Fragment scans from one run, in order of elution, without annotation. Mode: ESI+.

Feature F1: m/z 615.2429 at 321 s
[102.093, 5%] / [107.074, 6%] / [123.092, 19%] / [133.093, 5%] / [149.069, 5%] / [155.069, 5%] / [172.098, 6%] / [193.097, 6%] / [222.163, 6%] / [240.096, 5%] / [248.137, 7%] / [257.052, 5%] / [271.156, 5%] / [272.157, 6%] / [293.137, 11%] / [297.134, 6%] / [301.112, 5%] / [316.158, 5%] / [319.117, 9%] / [323.115, 5%] / [325.115, 11%] / [326.115, 6%] / [334.119, 8%] / [348.028, 5%] / [350.049, 6%] / [370.224, 6%] / [441.201, 6%] / [445.201, 5%] / [467.180, 18%] / [468.180, 9%] / [471.172, 9%] / [493.164, 13%] / [494.164, 6%] / [612.237, 6%] / [612.736, 10%] / [615.242, 100%]

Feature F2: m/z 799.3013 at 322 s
[155.071, 16%] / [156.076, 13%] / [172.100, 18%] / [173.077, 22%] / [209.238, 12%] / [217.108, 12%] / [251.077, 43%] / [261.129, 15%] / [263.099, 12%] / [273.069, 18%] / [291.079, 18%] / [361.117, 100%] / [362.120, 28%] / [363.144, 14%] / [371.105, 12%] / [372.056, 11%] / [377.089, 16%] / [433.210, 13%] / [445.074, 15%] / [447.014, 12%] / [451.075, 13%] / [456.033, 11%] / [464.933, 12%] / [471.151, 44%] / [476.215, 12%] / [477.161, 22%] / [478.256, 12%] / [480.964, 12%] / [577.208, 11%] / [579.216, 20%] / [600.223, 13%] / [615.244, 11%] / [621.670, 12%] / [735.294, 23%] / [737.302, 14%] / [799.297, 58%]

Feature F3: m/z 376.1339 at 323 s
[100.992, 22%] / [111.044, 8%] / [119.001, 8%] / [127.079, 9%] / [137.060, 8%] / [145.017, 67%] / [147.057, 10%] / [149.071, 15%] / [155.071, 90%] / [156.073, 13%] / [159.066, 10%] / [163.027, 62%] / [173.084, 13%] / [175.053, 13%] / [175.088, 9%] / [181.038, 30%] / [181.062, 32%] / [191.055, 8%] / [193.096, 11%] / [207.056, 15%] / [213.064, 8%] / [213.104, 9%] / [219.077, 100%] / [220.080, 9%] / [241.096, 12%] / [251.081, 76%] / [252.081, 11%] / [255.055, 22%] / [268.084, 14%] / [273.065, 75%] / [274.072, 8%] / [291.074, 47%] / [301.110, 11%] / [339.120, 9%] / [361.115, 13%] / [376.134, 44%]

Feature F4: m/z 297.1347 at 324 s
[94.065, 4%] / [104.050, 4%] / [106.065, 33%] / [107.071, 8%] / [108.069, 30%] / [121.076, 15%] / [123.092, 36%] / [132.046, 6%] / [134.048, 42%] / [135.050, 5%] / [147.056, 7%] / [149.071, 100%] / [150.074, 8%] / [175.052, 5%]

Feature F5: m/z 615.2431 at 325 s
[106.066, 2%] / [108.071, 2%] / [123.092, 10%] / [149.071, 8%] / [173.082, 2%] / [260.089, 3%] / [271.154, 5%] / [272.155, 2%] / [273.080, 2%] / [293.138, 9%] / [294.146, 2%] / [297.135, 5%] / [298.139, 5%] / [316.103, 6%] / [319.117, 10%] / [323.113, 3%] / [324.114, 3%] / [325.111, 28%] / [326.117, 2%] / [327.111, 4%] / [334.118, 10%] / [335.120, 2%] / [441.201, 9%] / [445.195, 4%] / [446.201, 4%] / [464.678, 2%] / [467.180, 12%] / [468.182, 6%] / [493.158, 11%] / [494.165, 4%] / [604.271, 2%] / [612.235, 6%] / [612.736, 8%] / [613.237, 5%] / [613.282, 3%] / [615.243, 100%]

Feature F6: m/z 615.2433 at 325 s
[106.068, 2%] / [123.092, 8%] / [124.096, 3%] / [149.071, 7%] / [260.086, 5%] / [269.092, 3%] / [271.156, 7%] / [272.159, 2%] / [293.139, 6%] / [297.135, 3%] / [316.107, 6%] / [317.113, 2%] / [319.116, 8%] / [323.114, 2%] / [324.113, 2%] / [325.113, 21%] / [326.118, 3%] / [327.109, 2%] / [334.119, 10%] / [337.126, 2%] / [441.199, 7%] / [442.202, 2%] / [445.194, 5%] / [446.202, 3%] / [451.687, 2%] / [467.180, 17%] / [468.183, 5%] / [469.187, 2%] / [473.174, 2%] / [493.160, 14%] / [494.163, 5%] / [612.237, 4%] / [612.740, 7%] / [613.233, 4%] / [613.285, 4%] / [615.243, 100%]

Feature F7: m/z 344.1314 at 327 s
[100.991, 6%] / [111.044, 11%] / [113.059, 5%] / [127.075, 8%] / [137.059, 4%] / [145.018, 42%] / [155.071, 100%] / [156.074, 12%] / [163.029, 38%] / [167.001, 4%] / [181.038, 10%] / [181.063, 14%] / [185.013, 5%] / [203.024, 4%] / [214.086, 5%] / [229.041, 4%] / [236.080, 4%] / [251.081, 92%] / [252.085, 8%] / [255.054, 13%] / [258.091, 4%] / [273.065, 41%] / [291.075, 17%] / [317.091, 6%] / [322.119, 10%] / [344.131, 16%]

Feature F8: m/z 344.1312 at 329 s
[83.051, 4%] / [100.992, 6%] / [111.045, 11%] / [113.059, 5%] / [127.077, 11%] / [141.022, 6%] / [145.018, 37%] / [155.071, 100%] / [156.075, 11%] / [163.028, 37%] / [167.001, 5%] / [173.083, 6%] / [181.039, 9%] / [181.062, 13%] / [185.011, 5%] / [207.057, 6%] / [236.082, 10%] / [251.081, 79%] / [252.083, 9%] / [255.056, 15%] / [273.065, 47%] / [274.068, 7%] / [280.105, 4%] / [291.076, 14%] / [322.118, 12%] / [344.130, 19%]

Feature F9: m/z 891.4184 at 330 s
[111.045, 1%] / [138.069, 1%] / [155.071, 2%] / [156.073, 1%] / [173.081, 2%] / [174.082, 1%] / [217.109, 1%] / [218.113, 1%] / [261.135, 1%] / [263.137, 1%] / [389.177, 1%] / [390.184, 1%] / [433.206, 1%] / [434.210, 1%] / [606.286, 1%] / [649.303, 1%] / [650.315, 1%] / [651.307, 1%] / [694.336, 1%] / [870.440, 1%] / [871.440, 1%] / [887.465, 1%] / [888.466, 1%] / [891.419, 100%]

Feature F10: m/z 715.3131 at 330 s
[155.071, 1%] / [157.076, 1%] / [217.110, 1%] / [261.129, 1%] / [344.129, 1%] / [388.155, 1%] / [695.338, 1%] / [715.314, 100%]

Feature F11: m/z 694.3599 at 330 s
[111.044, 16%] / [155.071, 100%] / [156.075, 12%] / [173.081, 35%] / [199.097, 5%] / [217.107, 48%] / [218.113, 6%] / [261.133, 22%] / [345.154, 5%] / [389.181, 10%] / [433.206, 14%] / [477.234, 4%] / [605.282, 7%] / [649.308, 9%] / [650.305, 5%]

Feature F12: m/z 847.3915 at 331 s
[155.072, 2%] / [156.074, 1%] / [157.075, 1%] / [173.082, 1%] / [174.081, 1%] / [217.107, 2%] / [218.111, 1%] / [261.132, 1%] / [361.116, 1%] / [433.204, 1%] / [520.234, 1%] / [520.735, 1%] / [524.200, 1%] / [671.285, 1%] / [694.323, 1%] / [695.341, 1%] / [826.412, 2%] / [827.418, 1%] / [828.424, 1%] / [844.434, 1%] / [847.392, 100%]

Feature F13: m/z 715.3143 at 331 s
[155.069, 2%] / [156.073, 1%] / [173.084, 1%] / [217.107, 1%] / [219.077, 1%] / [344.134, 1%] / [433.204, 1%] / [695.339, 1%] / [715.314, 100%]

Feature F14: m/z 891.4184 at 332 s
[90.067, 1%] / [155.071, 3%] / [156.072, 1%] / [173.081, 4%] / [181.086, 1%] / [217.106, 2%] / [218.113, 1%] / [261.133, 1%] / [262.137, 1%] / [305.154, 1%] / [344.134, 2%] / [390.189, 1%] / [433.210, 1%] / [434.209, 2%] / [445.187, 1%] / [479.247, 1%] / [522.272, 1%] / [564.781, 1%] / [566.279, 1%] / [605.278, 1%] / [606.282, 1%] / [615.238, 1%] / [650.298, 1%] / [651.315, 1%] / [671.287, 2%] / [694.328, 1%] / [720.343, 1%] / [725.234, 1%] / [749.237, 1%] / [870.434, 2%] / [871.437, 1%] / [887.454, 1%] / [888.459, 1%] / [889.408, 1%] / [889.451, 1%] / [891.418, 100%]

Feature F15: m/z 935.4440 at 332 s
[89.058, 1%] / [133.083, 1%] / [137.061, 1%] / [155.070, 2%] / [173.081, 3%] / [186.122, 1%] / [217.109, 3%] / [218.109, 2%] / [261.134, 3%] / [305.163, 1%] / [306.164, 1%] / [312.791, 1%] / [345.148, 1%] / [433.208, 2%] / [434.208, 2%] / [435.213, 1%] / [477.232, 1%] / [478.232, 1%] / [573.025, 1%] / [606.274, 1%] / [609.312, 1%] / [651.323, 1%] / [671.287, 3%] / [672.290, 1%] / [693.335, 1%] / [694.334, 1%] / [695.325, 1%] / [698.338, 1%] / [782.402, 1%] / [870.436, 1%] / [914.474, 2%] / [915.474, 1%] / [931.485, 1%] / [932.495, 2%] / [933.489, 1%] / [935.445, 100%]

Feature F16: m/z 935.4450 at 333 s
[155.068, 4%] / [173.079, 2%] / [194.080, 2%] / [215.094, 2%] / [217.106, 7%] / [220.126, 2%] / [220.770, 2%] / [239.105, 2%] / [243.128, 2%] / [305.165, 2%] / [340.111, 2%] / [389.178, 3%] / [391.178, 2%] / [416.076, 2%] / [417.147, 2%] / [435.180, 2%] / [436.887, 2%] / [477.228, 3%] / [504.097, 2%] / [539.950, 2%] / [596.238, 2%] / [605.517, 2%] / [613.267, 2%] / [615.246, 2%] / [671.288, 5%] / [672.289, 4%] / [697.384, 2%] / [776.052, 2%] / [815.313, 2%] / [816.330, 2%] / [891.838, 2%] / [914.465, 2%] / [931.491, 4%] / [932.938, 2%] / [933.474, 2%] / [935.445, 100%]

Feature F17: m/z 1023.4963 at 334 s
[131.073, 8%] / [155.069, 14%] / [172.095, 6%] / [173.083, 10%] / [201.100, 6%] / [216.990, 6%] / [217.108, 6%] / [233.124, 8%] / [235.046, 6%] / [247.096, 6%] / [261.132, 8%] / [281.124, 7%] / [361.108, 6%] / [397.249, 6%] / [417.200, 6%] / [427.204, 7%] / [433.191, 6%] / [446.157, 6%] / [459.129, 6%] / [459.206, 6%] / [487.097, 8%] / [496.422, 6%] / [605.322, 8%] / [606.291, 6%] / [628.286, 8%] / [671.282, 18%] / [672.250, 7%] / [672.283, 10%] / [673.292, 8%] / [694.369, 6%] / [727.772, 7%] / [871.411, 6%] / [935.444, 6%] / [1002.509, 7%] / [1003.486, 8%] / [1023.492, 100%]

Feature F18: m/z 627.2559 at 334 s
[111.046, 3%] / [144.923, 2%] / [149.073, 3%] / [155.072, 4%] / [167.123, 2%] / [172.103, 2%] / [186.111, 3%] / [217.107, 3%] / [221.133, 2%] / [241.101, 3%] / [247.115, 2%] / [251.078, 4%] / [271.927, 2%] / [293.139, 3%] / [319.114, 3%] / [326.080, 2%] / [337.125, 4%] / [339.140, 3%] / [363.105, 7%] / [365.179, 3%] / [403.200, 2%] / [435.205, 6%] / [440.195, 4%] / [446.205, 3%] / [453.217, 3%] / [461.177, 4%] / [467.189, 3%] / [479.192, 3%] / [506.179, 2%] / [560.018, 3%] / [577.914, 3%] / [583.270, 3%] / [623.036, 5%] / [624.034, 16%] / [625.039, 6%] / [627.256, 100%]

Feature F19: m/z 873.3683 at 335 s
[101.063, 2%] / [136.117, 2%] / [172.095, 4%] / [185.082, 2%] / [217.110, 4%] / [249.141, 3%] / [254.103, 4%] / [292.083, 3%] / [353.121, 3%] / [389.177, 2%] / [390.153, 3%] / [440.814, 2%] / [473.201, 3%] / [475.222, 3%] / [475.825, 3%] / [560.817, 3%] / [598.094, 3%] / [600.705, 3%] / [603.205, 3%] / [635.919, 2%] / [669.470, 2%] / [671.312, 2%] / [672.290, 3%] / [674.020, 3%] / [720.640, 2%] / [723.985, 3%] / [735.295, 3%] / [739.160, 2%] / [791.106, 3%] / [796.663, 3%] / [815.304, 4%] / [815.342, 4%] / [816.320, 5%] / [817.336, 3%] / [871.539, 3%] / [873.371, 100%]

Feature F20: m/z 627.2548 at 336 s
[83.050, 2%] / [86.072, 3%] / [149.108, 2%] / [211.013, 2%] / [217.107, 4%] / [247.129, 2%] / [287.138, 3%] / [288.145, 3%] / [293.137, 5%] / [305.150, 2%] / [314.893, 2%] / [319.119, 6%] / [332.099, 2%] / [337.128, 13%] / [363.109, 3%] / [364.108, 4%] / [376.228, 2%] / [382.179, 2%] / [435.203, 4%] / [440.192, 3%] / [441.192, 5%] / [453.213, 2%] / [457.984, 2%] / [461.184, 8%] / [468.188, 2%] / [479.193, 3%] / [480.016, 2%] / [505.163, 3%] / [511.177, 2%] / [542.012, 2%] / [583.262, 9%] / [584.261, 4%] / [623.031, 3%] / [624.034, 8%] / [625.030, 4%] / [627.254, 100%]

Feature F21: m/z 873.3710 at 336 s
[97.064, 3%] / [110.099, 2%] / [112.047, 2%] / [149.074, 2%] / [155.036, 2%] / [172.099, 4%] / [240.087, 2%] / [254.102, 4%] / [361.118, 6%] / [365.154, 2%] / [401.186, 2%] / [402.190, 2%] / [419.188, 4%] / [419.225, 2%] / [451.193, 2%] / [477.891, 2%] / [508.902, 4%] / [523.119, 2%] / [535.915, 2%] / [541.966, 2%] / [564.561, 2%] / [582.132, 2%] / [594.094, 2%] / [605.879, 2%] / [605.948, 2%] / [627.269, 3%] / [645.950, 2%] / [671.293, 3%] / [689.301, 2%] / [710.519, 2%] / [728.689, 2%] / [746.361, 2%] / [806.457, 2%] / [815.311, 5%] / [871.518, 3%] / [873.371, 100%]

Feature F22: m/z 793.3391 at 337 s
[123.092, 42%] / [149.072, 67%] / [155.072, 44%] / [173.081, 25%] / [193.098, 38%] / [215.119, 15%] / [217.107, 62%] / [219.075, 53%] / [233.129, 31%] / [255.135, 31%] / [259.108, 70%] / [277.152, 11%] / [281.112, 13%] / [282.113, 13%] / [285.086, 12%] / [297.135, 55%] / [323.112, 52%] / [339.187, 11%] / [341.161, 17%] / [365.171, 100%] / [366.178, 27%] / [367.136, 12%] / [403.196, 13%] / [407.171, 14%] / [408.173, 12%] / [409.198, 12%] / [429.174, 19%] / [471.231, 17%] / [513.231, 20%] / [539.216, 23%] / [577.233, 12%] / [620.297, 11%] / [645.279, 19%] / [671.282, 11%] / [729.928, 14%] / [793.338, 55%]

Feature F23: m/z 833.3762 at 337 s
[107.071, 13%] / [111.046, 30%] / [129.056, 24%] / [149.093, 15%] / [155.071, 26%] / [172.102, 14%] / [173.080, 33%] / [185.079, 32%] / [186.106, 14%] / [199.096, 21%] / [213.072, 14%] / [217.108, 41%] / [229.112, 15%] / [233.057, 14%] / [265.095, 16%] / [273.135, 14%] / [309.141, 29%] / [323.082, 15%] / [401.163, 15%] / [411.921, 14%] / [412.405, 15%] / [433.204, 23%] / [437.930, 13%] / [443.192, 14%] / [444.893, 14%] / [499.212, 18%] / [537.182, 15%] / [539.247, 15%] / [613.616, 15%] / [620.164, 14%] / [649.308, 17%] / [671.292, 16%] / [759.337, 16%] / [799.223, 13%] / [830.474, 15%] / [833.377, 100%]

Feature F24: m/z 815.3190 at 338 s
[87.041, 5%] / [111.046, 6%] / [193.098, 7%] / [195.064, 6%] / [200.953, 5%] / [220.932, 5%] / [256.103, 4%] / [259.109, 6%] / [297.209, 5%] / [365.170, 6%] / [366.178, 5%] / [371.063, 4%] / [387.205, 6%] / [398.074, 5%] / [417.151, 5%] / [478.930, 5%] / [480.128, 5%] / [561.274, 6%] / [562.245, 7%] / [585.043, 5%] / [616.251, 7%] / [631.944, 5%] / [642.110, 5%] / [642.524, 4%] / [651.835, 5%] / [655.052, 5%] / [671.277, 5%] / [692.599, 5%] / [726.094, 5%] / [759.300, 6%] / [779.251, 5%] / [804.172, 5%] / [812.317, 5%] / [812.855, 5%] / [813.348, 5%] / [815.318, 100%]

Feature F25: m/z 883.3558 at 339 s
[124.103, 1%] / [133.079, 1%] / [134.053, 1%] / [149.067, 2%] / [155.070, 3%] / [173.082, 1%] / [173.105, 1%] / [220.076, 2%] / [251.088, 1%] / [256.978, 1%] / [267.054, 1%] / [309.131, 1%] / [315.165, 1%] / [413.076, 1%] / [450.180, 1%] / [465.181, 1%] / [470.001, 1%] / [477.233, 1%] / [516.379, 1%] / [552.257, 2%] / [557.202, 1%] / [566.084, 1%] / [582.268, 1%] / [615.263, 1%] / [648.783, 1%] / [679.114, 1%] / [686.939, 1%] / [689.531, 1%] / [697.206, 1%] / [730.306, 1%] / [825.116, 1%] / [827.341, 1%] / [839.366, 1%] / [862.392, 1%] / [875.269, 1%] / [883.358, 100%]

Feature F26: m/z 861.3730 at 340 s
[111.045, 13%] / [123.092, 10%] / [149.071, 26%] / [155.071, 95%] / [173.080, 40%] / [175.085, 9%] / [193.097, 54%] / [217.107, 65%] / [219.078, 31%] / [220.081, 9%] / [233.126, 10%] / [255.136, 28%] / [259.110, 67%] / [260.115, 17%] / [261.133, 20%] / [281.112, 31%] / [303.134, 15%] / [321.144, 13%] / [347.159, 12%] / [365.174, 100%] / [366.170, 31%] / [367.176, 11%] / [391.153, 12%] / [429.177, 14%] / [433.207, 45%] / [435.178, 20%] / [537.246, 10%] / [540.234, 9%] / [563.257, 12%] / [581.271, 26%] / [582.270, 14%] / [607.251, 10%] / [645.269, 9%] / [651.273, 14%] / [755.314, 10%] / [861.375, 79%]

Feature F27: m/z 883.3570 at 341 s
[149.074, 1%] / [175.089, 1%] / [217.106, 1%] / [255.137, 1%] / [263.102, 1%] / [450.166, 1%] / [450.668, 1%] / [671.301, 1%] / [862.376, 1%] / [881.369, 1%] / [883.357, 100%]

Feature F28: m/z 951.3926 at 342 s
[90.063, 1%] / [97.068, 1%] / [155.074, 1%] / [174.082, 1%] / [218.109, 1%] / [219.077, 1%] / [262.132, 1%] / [282.116, 1%] / [325.134, 1%] / [477.172, 1%] / [484.175, 1%] / [484.680, 1%] / [575.193, 1%] / [576.753, 1%] / [583.102, 1%] / [650.315, 1%] / [883.368, 1%] / [930.419, 1%] / [931.416, 1%] / [948.365, 1%] / [948.847, 1%] / [951.393, 100%]

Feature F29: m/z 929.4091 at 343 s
[111.044, 9%] / [155.070, 98%] / [156.073, 17%] / [173.081, 47%] / [199.099, 10%] / [217.107, 100%] / [218.112, 9%] / [219.078, 62%] / [220.080, 10%] / [237.089, 7%] / [261.132, 29%] / [262.134, 6%] / [263.102, 10%] / [281.113, 22%] / [282.114, 15%] / [325.142, 12%] / [345.156, 7%] / [347.156, 6%] / [389.180, 37%] / [391.150, 7%] / [433.207, 90%] / [434.212, 21%] / [435.175, 30%] / [436.175, 7%] / [497.209, 8%] / [543.244, 6%] / [605.282, 9%] / [607.244, 16%] / [608.245, 7%] / [649.305, 51%] / [650.310, 18%] / [651.270, 10%] / [823.348, 8%] / [867.367, 7%] / [927.376, 13%] / [929.410, 52%]

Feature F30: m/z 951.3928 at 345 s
[155.071, 1%] / [173.082, 1%] / [199.106, 1%] / [201.128, 1%] / [261.131, 1%] / [331.111, 1%] / [352.202, 1%] / [359.079, 1%] / [377.088, 1%] / [402.178, 1%] / [415.127, 1%] / [433.208, 1%] / [450.686, 1%] / [454.273, 1%] / [471.224, 1%] / [477.176, 2%] / [524.200, 1%] / [526.786, 1%] / [537.278, 1%] / [539.229, 1%] / [551.958, 1%] / [565.280, 1%] / [583.961, 1%] / [657.532, 1%] / [731.579, 1%] / [735.278, 2%] / [750.287, 1%] / [763.546, 1%] / [763.892, 1%] / [781.172, 2%] / [883.352, 2%] / [886.076, 1%] / [941.152, 1%] / [947.377, 1%] / [949.471, 1%] / [951.393, 100%]

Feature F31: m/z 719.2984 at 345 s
[155.070, 1%] / [156.083, 1%] / [163.121, 1%] / [172.105, 1%] / [236.114, 1%] / [251.078, 1%] / [255.141, 1%] / [268.098, 1%] / [273.058, 1%] / [280.102, 1%] / [291.075, 1%] / [308.090, 1%] / [313.216, 1%] / [323.124, 1%] / [343.658, 1%] / [361.118, 2%] / [450.161, 1%] / [466.868, 1%] / [489.160, 1%] / [490.137, 1%] / [514.806, 1%] / [526.193, 1%] / [531.446, 1%] / [542.225, 1%] / [550.231, 1%] / [604.055, 1%] / [611.584, 1%] / [645.268, 1%] / [647.254, 1%] / [657.248, 1%] / [675.306, 1%] / [676.323, 1%] / [685.564, 1%] / [716.306, 1%] / [717.321, 2%] / [719.299, 100%]

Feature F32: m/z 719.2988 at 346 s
[97.029, 3%] / [111.042, 3%] / [124.098, 3%] / [136.077, 3%] / [155.072, 3%] / [172.098, 3%] / [185.085, 3%] / [207.118, 5%] / [220.085, 3%] / [245.929, 3%] / [257.045, 3%] / [266.103, 4%] / [278.122, 3%] / [283.171, 3%] / [286.002, 3%] / [295.053, 3%] / [304.908, 3%] / [325.122, 3%] / [361.274, 3%] / [390.145, 3%] / [404.162, 3%] / [416.956, 3%] / [426.904, 3%] / [452.118, 3%] / [455.192, 5%] / [498.079, 3%] / [509.041, 3%] / [510.518, 3%] / [541.846, 3%] / [552.028, 3%] / [559.081, 3%] / [622.043, 4%] / [624.827, 3%] / [675.304, 4%] / [717.313, 9%] / [719.298, 100%]

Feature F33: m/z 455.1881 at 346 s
[123.093, 2%] / [124.087, 2%] / [125.006, 2%] / [126.943, 2%] / [131.832, 3%] / [132.992, 3%] / [140.065, 2%] / [155.070, 2%] / [157.068, 2%] / [198.044, 2%] / [202.113, 2%] / [203.912, 2%] / [210.904, 2%] / [240.078, 2%] / [242.087, 2%] / [251.119, 2%] / [253.152, 2%] / [260.092, 2%] / [275.951, 2%] / [282.078, 2%] / [283.158, 2%] / [284.974, 2%] / [285.021, 2%] / [309.088, 2%] / [313.216, 2%] / [314.209, 2%] / [324.806, 2%] / [330.106, 2%] / [360.813, 2%] / [381.200, 2%] / [424.267, 2%] / [441.173, 2%] / [452.220, 2%] / [453.191, 3%] / [453.244, 2%] / [455.188, 100%]

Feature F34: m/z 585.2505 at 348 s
[101.063, 11%] / [111.044, 10%] / [132.987, 11%] / [149.078, 15%] / [186.942, 12%] / [193.096, 11%] / [205.103, 10%] / [205.137, 11%] / [251.151, 12%] / [254.109, 13%] / [258.145, 14%] / [268.075, 11%] / [282.055, 15%] / [285.004, 11%] / [307.078, 12%] / [308.086, 11%] / [310.958, 13%] / [311.091, 11%] / [311.940, 10%] / [314.135, 11%] / [324.040, 10%] / [331.961, 10%] / [341.120, 14%] / [367.022, 11%] / [370.906, 11%] / [379.110, 11%] / [475.278, 11%] / [480.677, 10%] / [526.193, 10%] / [526.266, 10%] / [528.965, 14%] / [533.240, 12%] / [558.015, 30%] / [559.009, 10%] / [583.327, 20%] / [585.250, 100%]

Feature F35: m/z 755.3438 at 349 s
[123.090, 14%] / [136.075, 7%] / [149.069, 5%] / [167.085, 4%] / [173.079, 4%] / [207.105, 4%] / [233.098, 5%] / [271.153, 8%] / [281.114, 4%] / [283.176, 4%] / [297.130, 14%] / [299.974, 7%] / [321.055, 4%] / [336.031, 5%] / [361.119, 5%] / [375.153, 4%] / [384.007, 4%] / [412.074, 5%] / [431.232, 5%] / [433.204, 4%] / [445.209, 7%] / [462.984, 4%] / [522.492, 5%] / [578.177, 4%] / [582.929, 4%] / [586.135, 4%] / [588.139, 4%] / [589.944, 4%] / [644.012, 28%] / [647.168, 5%] / [674.417, 4%] / [688.649, 6%] / [711.908, 6%] / [729.928, 5%] / [753.292, 28%] / [755.344, 100%]

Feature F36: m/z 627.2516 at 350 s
[103.076, 13%] / [110.977, 14%] / [111.043, 12%] / [123.084, 14%] / [149.110, 12%] / [173.089, 17%] / [182.070, 13%] / [194.113, 12%] / [209.175, 14%] / [231.139, 13%] / [244.136, 12%] / [247.093, 13%] / [305.151, 13%] / [311.979, 14%] / [314.118, 12%] / [329.149, 12%] / [337.045, 14%] / [337.125, 33%] / [337.972, 14%] / [385.931, 16%] / [391.115, 14%] / [393.963, 12%] / [405.141, 14%] / [430.052, 12%] / [441.140, 13%] / [449.164, 13%] / [461.173, 14%] / [480.040, 13%] / [489.201, 14%] / [543.022, 12%] / [560.015, 18%] / [583.253, 16%] / [601.736, 12%] / [623.943, 14%] / [624.031, 100%] / [627.251, 96%]

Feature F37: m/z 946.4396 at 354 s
[111.045, 9%] / [155.071, 50%] / [156.074, 12%] / [173.082, 28%] / [217.109, 65%] / [218.110, 12%] / [219.078, 53%] / [261.134, 33%] / [263.104, 9%] / [281.113, 35%] / [323.173, 11%] / [325.138, 21%] / [389.185, 17%] / [391.151, 23%] / [433.208, 100%] / [434.209, 33%] / [435.178, 31%] / [437.183, 10%] / [477.232, 14%] / [479.198, 6%] / [484.189, 22%] / [497.218, 17%] / [605.284, 11%] / [607.253, 18%] / [608.248, 7%] / [649.305, 44%] / [650.309, 30%] / [651.277, 18%] / [652.284, 6%] / [693.335, 11%] / [823.346, 11%] / [867.378, 8%] / [885.367, 7%] / [929.414, 73%] / [930.413, 30%] / [931.421, 10%]

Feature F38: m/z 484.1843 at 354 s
[101.057, 6%] / [111.045, 8%] / [145.019, 19%] / [147.055, 10%] / [149.071, 12%] / [155.071, 100%] / [156.073, 9%] / [163.029, 22%] / [173.079, 11%] / [175.053, 7%] / [181.039, 11%] / [208.103, 8%] / [217.107, 17%] / [219.078, 37%] / [220.086, 11%] / [221.088, 9%] / [231.108, 12%] / [241.099, 8%] / [251.081, 73%] / [254.102, 9%] / [255.052, 18%] / [259.107, 7%] / [273.066, 45%] / [274.073, 14%] / [280.106, 8%] / [282.117, 9%] / [289.108, 7%] / [291.077, 39%] / [299.080, 6%] / [317.084, 8%] / [325.142, 7%] / [361.122, 12%] / [418.166, 8%] / [435.175, 17%] / [462.669, 8%] / [484.184, 60%]

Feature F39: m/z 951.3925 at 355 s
[433.206, 1%] / [484.182, 1%] / [951.392, 100%]

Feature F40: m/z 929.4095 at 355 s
[111.043, 12%] / [155.071, 81%] / [156.075, 10%] / [173.081, 38%] / [174.084, 6%] / [199.098, 6%] / [201.066, 9%] / [217.107, 100%] / [218.113, 8%] / [219.077, 54%] / [220.079, 9%] / [261.134, 25%] / [281.115, 26%] / [285.084, 12%] / [323.170, 7%] / [325.139, 10%] / [327.143, 5%] / [389.179, 16%] / [390.179, 8%] / [391.151, 13%] / [433.206, 70%] / [434.212, 13%] / [435.177, 20%] / [436.178, 11%] / [477.231, 12%] / [479.208, 8%] / [497.216, 8%] / [605.280, 8%] / [607.249, 12%] / [649.305, 35%] / [650.302, 11%] / [651.276, 14%] / [652.280, 6%] / [823.344, 11%] / [885.390, 7%] / [929.407, 28%]

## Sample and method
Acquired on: maXis
Method: C18 reversed phase, positive mode, LC-MS/MS, maXis Impact
Run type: blank
Dataset: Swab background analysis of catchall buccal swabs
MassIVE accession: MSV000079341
